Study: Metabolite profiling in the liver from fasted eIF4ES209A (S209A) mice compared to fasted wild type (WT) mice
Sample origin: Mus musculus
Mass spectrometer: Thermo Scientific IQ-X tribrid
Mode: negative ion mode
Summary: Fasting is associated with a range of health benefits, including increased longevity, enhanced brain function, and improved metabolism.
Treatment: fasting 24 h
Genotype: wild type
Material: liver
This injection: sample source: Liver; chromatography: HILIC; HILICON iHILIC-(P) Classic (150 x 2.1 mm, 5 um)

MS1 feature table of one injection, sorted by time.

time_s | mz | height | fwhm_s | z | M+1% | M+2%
566 | 268.050 | 1.3e5 | 9 | 1 | 10 | 4
566 | 316.034 | 6.7e4 | 11 | 1 | 10 | -
566 | 103.004 | 5.1e4 | 19 | - | - | -
566 | 482.009 | 1.6e4 | 9 | - | - | -
566 | 294.065 | 1.1e4 | 9 | - | - | -
566 | 298.093 | 9.6e3 | 12 | - | - | -
566 | 378.086 | 8.9e3 | 8 | - | - | -
566 | 200.986 | 8.8e3 | 8 | - | - | -
568 | 150.971 | 1.7e4 | 20 | - | - | -
568 | 380.102 | 1.5e4 | 9 | - | - | -
568 | 554.136 | 1.4e4 | 9 | - | - | -
568 | 93.019 | 1.2e4 | 8 | - | - | -
568 | 203.056 | 1.2e4 | 31 | - | - | -
568 | 485.101 | 8.6e3 | 11 | - | - | -
568 | 622.080 | 8.6e3 | 8 | - | - | -
569 | 272.000 | 3.1e4 | 9 | - | - | -
569 | 356.999 | 1.8e4 | 11 | - | - | -
569 | 241.059 | 1.4e4 | 13 | - | - | -
569 | 306.940 | 1.0e4 | 11 | - | - | -
569 | 199.001 | 9.8e3 | 11 | - | - | -
569 | 373.100 | 9.0e3 | 9 | - | - | -
571 | 98.967 | 2.8e4 | 48 | - | - | -
571 | 325.582 | 2.3e4 | 9 | 2 | 31 | -
571 | 90.010 | 1.9e4 | 282 | - | - | -
571 | 305.045 | 1.1e4 | 39 | - | - | -
571 | 203.104 | 1.0e4 | 8 | - | - | -
571 | 216.928 | 9.7e3 | 19 | - | - | -
573 | 652.171 | 5.8e4 | 9 | 1 | 30 | 11
573 | 194.946 | 5.1e4 | 24 | - | - | -
573 | 176.936 | 3.3e4 | 24 | - | - | -
573 | 661.073 | 2.2e4 | 9 | - | - | -
573 | 114.020 | 1.9e4 | 282 | - | - | -
573 | 280.013 | 1.7e4 | 14 | - | - | -
573 | 254.034 | 1.6e4 | 13 | - | - | -
573 | 392.077 | 1.5e4 | 9 | - | - | -
573 | 166.975 | 9.9e3 | 9 | - | - | -
573 | 149.986 | 8.9e3 | 9 | - | - | -
573 | 318.094 | 8.3e3 | 6 | - | - | -
574 | 527.958 | 1.1e5 | 9 | 1 | 26 | 17
574 | 263.475 | 7.6e4 | 8 | 2 | 25 | -
574 | 298.024 | 7.4e4 | 9 | 1 | 8 | -
574 | 422.087 | 2.2e4 | 8 | - | - | -
574 | 499.115 | 2.1e4 | 8 | - | - | -
574 | 226.039 | 1.8e4 | 9 | - | - | -
574 | 168.963 | 1.7e4 | 8 | - | - | -
574 | 275.088 | 1.6e4 | 8 | - | - | -
574 | 284.978 | 1.5e4 | 8 | - | - | -
574 | 316.104 | 1.1e4 | 9 | - | - | -
574 | 264.474 | 1.1e4 | 9 | - | - | -
574 | 407.064 | 9.9e3 | 8 | - | - | -
574 | 587.979 | 9.5e3 | 8 | - | - | -
574 | 136.965 | 9.4e3 | 8 | - | - | -
574 | 621.037 | 9.0e3 | 6 | - | - | -
576 | 196.895 | 1.2e5 | 19 | - | - | -
576 | 332.110 | 8.1e4 | 6 | - | - | -
576 | 309.087 | 8.0e4 | 8 | - | - | -
576 | 317.099 | 5.6e4 | 9 | 1 | 10 | -
576 | 170.997 | 3.3e4 | 25 | - | - | -
576 | 158.009 | 2.1e4 | 27 | - | - | -
576 | 369.067 | 2.0e4 | 8 | - | - | -
576 | 288.084 | 2.0e4 | 13 | - | - | -
576 | 243.062 | 1.6e4 | 14 | - | - | -
576 | 325.071 | 1.5e4 | 6 | - | - | -
576 | 570.963 | 1.4e4 | 8 | - | - | -
576 | 625.936 | 1.4e4 | 9 | - | - | -
576 | 197.895 | 1.3e4 | 17 | - | - | -
576 | 484.027 | 1.2e4 | 8 | - | - | -
577 | 306.065 | 8.0e4 | 8 | - | - | -
577 | 194.906 | 2.5e4 | 16 | - | - | -
577 | 135.971 | 1.1e4 | 67 | - | - | -
577 | 270.932 | 9.8e3 | 27 | - | - | -
577 | 261.073 | 9.5e3 | 11 | - | - | -
579 | 116.929 | 8.3e4 | 30 | - | - | -
579 | 426.022 | 7.8e4 | 13 | 1 | 13 | -
579 | 204.999 | 5.5e4 | 24 | 1 | 8 | -
579 | 143.916 | 2.3e4 | 28 | - | - | -
579 | 274.093 | 9.4e3 | 6 | - | - | -
579 | 416.142 | 8.6e3 | 8 | - | - | -
579 | 231.110 | 8.3e3 | 6 | - | - | -
581 | 102.056 | 1.2e5 | 55 | - | - | -
581 | 209.030 | 1.0e5 | 9 | 1 | 7 | -
581 | 116.983 | 2.8e4 | 31 | - | - | -
581 | 313.004 | 1.5e4 | 9 | - | - | -
581 | 172.025 | 1.3e4 | 8 | - | - | -
581 | 93.019 | 1.2e4 | 17 | - | - | -
582 | 165.040 | 9.5e4 | 11 | - | - | -
582 | 764.049 | 3.4e4 | 8 | 1 | 24 | -
582 | 303.083 | 3.0e4 | 8 | - | - | -
582 | 862.024 | 2.1e4 | 11 | 1 | 30 | -
582 | 247.057 | 1.8e4 | 8 | - | - | -
582 | 679.193 | 1.6e4 | 16 | 1 | 32 | -
582 | 229.046 | 1.2e4 | 6 | - | - | -
582 | 304.078 | 9.3e3 | 6 | - | - | -
582 | 517.126 | 8.7e3 | 6 | - | - | -
584 | 620.020 | 8.8e4 | 8 | 1 | 16 | -
584 | 840.043 | 5.1e4 | 10 | 1 | 24 | -
584 | 290.099 | 4.4e4 | 8 | - | - | -
584 | 310.008 | 3.2e4 | 10 | 2 | 27 | -
584 | 154.975 | 3.0e4 | 10 | - | - | -
584 | 82.452 | 2.0e4 | 10 | - | - | -
584 | 82.454 | 1.2e4 | 8 | - | - | -
585 | 284.911 | 4.3e4 | 9 | - | - | -
585 | 338.066 | 3.2e4 | 9 | - | - | -
585 | 236.023 | 1.6e4 | 9 | - | - | -
585 | 643.117 | 1.4e4 | 9 | - | - | -
585 | 358.948 | 1.1e4 | 6 | - | - | -
587 | 653.155 | 1.0e5 | 9 | 1 | 28 | 10
587 | 326.074 | 8.5e4 | 9 | 2 | 23 | -
587 | 326.021 | 7.9e4 | 9 | 2 | 28 | -
587 | 356.990 | 3.4e4 | 9 | - | - | -
587 | 210.972 | 3.3e4 | 9 | - | - | -
587 | 171.911 | 2.3e4 | 9 | - | - | -
587 | 674.027 | 2.3e4 | 9 | - | - | -
587 | 72.450 | 1.1e4 | 8 | - | - | -
587 | 329.513 | 1.1e4 | 8 | - | - | -
587 | 186.965 | 9.9e3 | 11 | - | - | -
587 | 209.976 | 9.0e3 | 8 | - | - | -
587 | 132.995 | 8.9e3 | 9 | - | - | -
588 | 205.035 | 2.2e4 | 8 | - | - | -
588 | 593.043 | 1.3e4 | 8 | - | - | -
588 | 772.001 | 9.2e3 | 8 | - | - | -
588 | 373.039 | 9.1e3 | 6 | - | - | -
588 | 402.011 | 9.0e3 | 8 | - | - | -
590 | 449.024 | 1.0e5 | 8 | 1 | 14 | -
590 | 282.953 | 8.2e4 | 13 | - | - | -
590 | 450.982 | 2.5e4 | 8 | - | - | -
590 | 407.053 | 2.0e4 | 9 | - | - | -
590 | 687.050 | 1.2e4 | 6 | - | - | -
590 | 214.987 | 9.1e3 | 6 | - | - | -
590 | 136.892 | 8.4e3 | 19 | - | - | -
592 | 665.068 | 1.3e5 | 9 | 1 | 23 | -
592 | 387.035 | 1.0e5 | 9 | 1 | 12 | -
592 | 332.031 | 7.8e4 | 11 | 2 | 22 | -
592 | 588.075 | 6.8e4 | 8 | 1 | 22 | -
592 | 289.068 | 5.9e4 | 12 | - | - | -
592 | 271.057 | 4.2e4 | 14 | 1 | 10 | -
592 | 134.895 | 2.1e4 | 24 | - | - | -
592 | 302.966 | 1.2e4 | 8 | - | - | -
592 | 293.534 | 9.7e3 | 9 | - | - | -
593 | 96.963 | 6.5e4 | 9 | 1 | 14 | 80
593 | 216.910 | 5.3e4 | 6 | - | - | -
593 | 196.885 | 5.1e4 | 9 | - | - | -
593 | 118.942 | 2.8e4 | 12 | - | - | -
593 | 763.036 | 1.4e4 | 6 | - | - | -
593 | 232.883 | 1.0e4 | 6 | - | - | -
593 | 308.048 | 9.7e3 | 9 | - | - | -
593 | 252.943 | 8.3e3 | 11 | - | - | -
595 | 79.957 | 1.5e5 | 8 | - | - | -
595 | 196.932 | 5.6e4 | 8 | - | - | -
595 | 195.927 | 5.5e4 | 8 | - | - | -
595 | 97.960 | 4.3e4 | 9 | - | - | -
595 | 176.917 | 3.6e4 | 6 | - | - | -
595 | 807.079 | 2.7e4 | 6 | - | - | -
595 | 829.061 | 1.4e4 | 8 | - | - | -
596 | 194.936 | 7.6e4 | 11 | - | - | -
596 | 174.937 | 4.2e4 | 8 | - | - | -
596 | 388.056 | 3.9e4 | 6 | - | - | -
596 | 365.091 | 1.7e4 | 12 | - | - | -
596 | 268.974 | 1.5e4 | 9 | - | - | -
596 | 352.958 | 1.4e4 | 6 | - | - | -
598 | 404.044 | 1.8e4 | 17 | - | - | -
598 | 672.058 | 1.5e4 | 12 | 1 | 61 | 62
598 | 305.085 | 1.4e4 | 8 | - | - | -
599 | 290.088 | 1.1e5 | 6 | 1 | 11 | -
599 | 667.064 | 9.5e4 | 9 | 1 | 35 | 48
599 | 254.991 | 7.0e4 | 9 | - | - | -
599 | 333.029 | 4.8e4 | 9 | 2 | 28 | -
599 | 154.966 | 3.7e4 | 33 | - | - | -
599 | 272.089 | 3.5e4 | 9 | - | - | -
599 | 304.061 | 2.8e4 | 9 | - | - | -
599 | 338.049 | 2.0e4 | 9 | - | - | -
599 | 966.204 | 2.0e4 | 8 | 2 | 109 | -
599 | 334.027 | 1.8e4 | 9 | - | - | -
599 | 152.785 | 1.6e4 | 9 | - | - | -
599 | 322.060 | 1.5e4 | 9 | - | - | -
599 | 378.061 | 1.4e4 | 8 | - | - | -
599 | 296.063 | 1.4e4 | 8 | - | - | -
599 | 152.789 | 1.2e4 | 9 | - | - | -
599 | 273.062 | 1.1e4 | 9 | - | - | -
599 | 152.535 | 1.1e4 | 14 | - | - | -
599 | 76.267 | 1.0e4 | 9 | - | - | -
599 | 671.058 | 1.0e4 | 8 | - | - | -
599 | 76.268 | 8.8e3 | 8 | - | - | -
601 | 85.029 | 1.0e5 | 25 | 1 | 4 | -
601 | 189.040 | 9.0e3 | 62 | - | - | -
601 | 977.195 | 8.5e3 | 6 | 2 | 81 | -
602 | 554.123 | 9.2e4 | 9 | 1 | 22 | 8
602 | 633.126 | 7.2e4 | 11 | 1 | 24 | 11
602 | 247.057 | 3.3e4 | 8 | - | - | -
602 | 261.073 | 2.6e4 | 9 | - | - | -
602 | 229.047 | 1.9e4 | 8 | - | - | -
602 | 649.098 | 1.5e4 | 11 | 1 | 35 | -
602 | 353.004 | 1.4e4 | 6 | - | - | -
604 | 395.088 | 8.5e4 | 9 | 1 | 11 | -
604 | 195.051 | 5.6e4 | 12 | 1 | 7 | -
604 | 140.072 | 3.5e4 | 16 | - | - | -
604 | 610.113 | 3.3e4 | 9 | - | - | -
604 | 731.095 | 2.5e4 | 14 | 1 | 26 | 15
604 | 215.056 | 2.2e4 | 16 | - | - | -
604 | 112.988 | 2.1e4 | 17 | - | - | -
